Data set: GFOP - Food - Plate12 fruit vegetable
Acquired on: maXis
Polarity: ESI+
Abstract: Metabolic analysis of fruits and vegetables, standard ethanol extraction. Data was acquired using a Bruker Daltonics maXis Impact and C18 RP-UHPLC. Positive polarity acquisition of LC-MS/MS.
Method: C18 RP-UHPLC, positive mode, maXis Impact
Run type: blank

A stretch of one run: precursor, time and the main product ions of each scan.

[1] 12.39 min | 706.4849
peakList:
  577.5032: 4.1
  706.4832: 100.0

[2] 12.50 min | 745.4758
peakList:
  124.9379: 0.8
  148.9976: 13.6
  170.9799: 4.9
  211.0131: 0.8
  263.2386: 1.0
  301.2107: 8.5
  302.2167: 1.6
  325.2101: 5.0
  409.2114: 0.9
  433.2066: 1.1
  443.2575: 2.7
  444.2621: 1.1
  465.2352: 4.6
  466.2299: 0.9
  467.2513: 9.3
  468.2581: 1.7
  469.2603: 0.9
  489.2355: 10.2
  490.2392: 1.6
  575.5074: 1.3
  599.5023: 1.1
  601.5169: 4.5
  602.5267: 1.5
  621.4813: 1.1
  623.4967: 4.8
  624.5182: 1.2
  743.4631: 2.0
  745.4747: 100.0

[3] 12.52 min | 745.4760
peakList:
  123.1185: 0.8
  148.9719: 0.9
  148.9983: 9.5
  167.0081: 1.4
  170.9773: 2.2
  301.2077: 7.6
  302.2184: 1.1
  325.2143: 4.6
  326.2182: 1.3
  443.2566: 3.0
  465.2343: 4.6
  466.2424: 1.2
  467.2531: 9.7
  468.2569: 2.2
  469.2549: 0.9
  489.2402: 8.2
  490.2423: 2.0
  575.5038: 2.4
  576.5058: 1.3
  599.5074: 2.2
  600.4935: 0.9
  601.5204: 3.9
  621.4871: 3.0
  623.5035: 5.6
  624.5150: 2.0
  742.4415: 1.1
  743.4606: 4.1
  745.4760: 100.0

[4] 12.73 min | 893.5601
peakList:
  539.2428: 100.0
  540.2444: 37.3
  541.2488: 9.0
  583.2365: 6.5
  597.4837: 4.4
  614.2520: 5.1
  615.2564: 56.3
  616.2635: 24.3
  617.2708: 6.0
  723.5006: 8.1
  724.4926: 3.0
  745.4809: 4.0
  893.5574: 78.6

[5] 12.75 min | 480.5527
peakList:
  479.3112: 2.0
  480.5524: 100.0

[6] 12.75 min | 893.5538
peakList:
  539.2424: 100.0
  540.2418: 35.2
  541.2536: 5.1
  575.5020: 3.1
  583.2305: 5.8
  584.2318: 3.4
  597.4766: 4.3
  614.2567: 3.5
  615.2596: 51.0
  616.2612: 22.1
  617.2603: 3.7
  723.4933: 6.6
  724.4885: 4.1
  745.4859: 3.3
  893.5548: 63.7

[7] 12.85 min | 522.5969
peakList:
  520.5679: 2.6
  522.5969: 100.0

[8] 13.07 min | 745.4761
peakList:
  148.9972: 10.5
  167.0076: 1.0
  170.9788: 2.7
  263.2356: 1.0
  301.2106: 4.4
  302.2087: 1.1
  325.2120: 4.6
  326.2142: 1.1
  443.2513: 3.3
  444.2589: 1.3
  461.1981: 0.8
  465.2361: 3.4
  466.2320: 0.8
  467.2531: 7.6
  468.2579: 2.4
  489.2367: 8.4
  490.2429: 2.4
  575.5046: 2.9
  599.5039: 2.9
  601.5163: 2.7
  602.5231: 1.7
  621.4792: 4.5
  622.4935: 2.9
  623.5017: 5.4
  624.5046: 1.7
  742.4484: 0.9
  743.4632: 3.7
  745.4753: 100.0
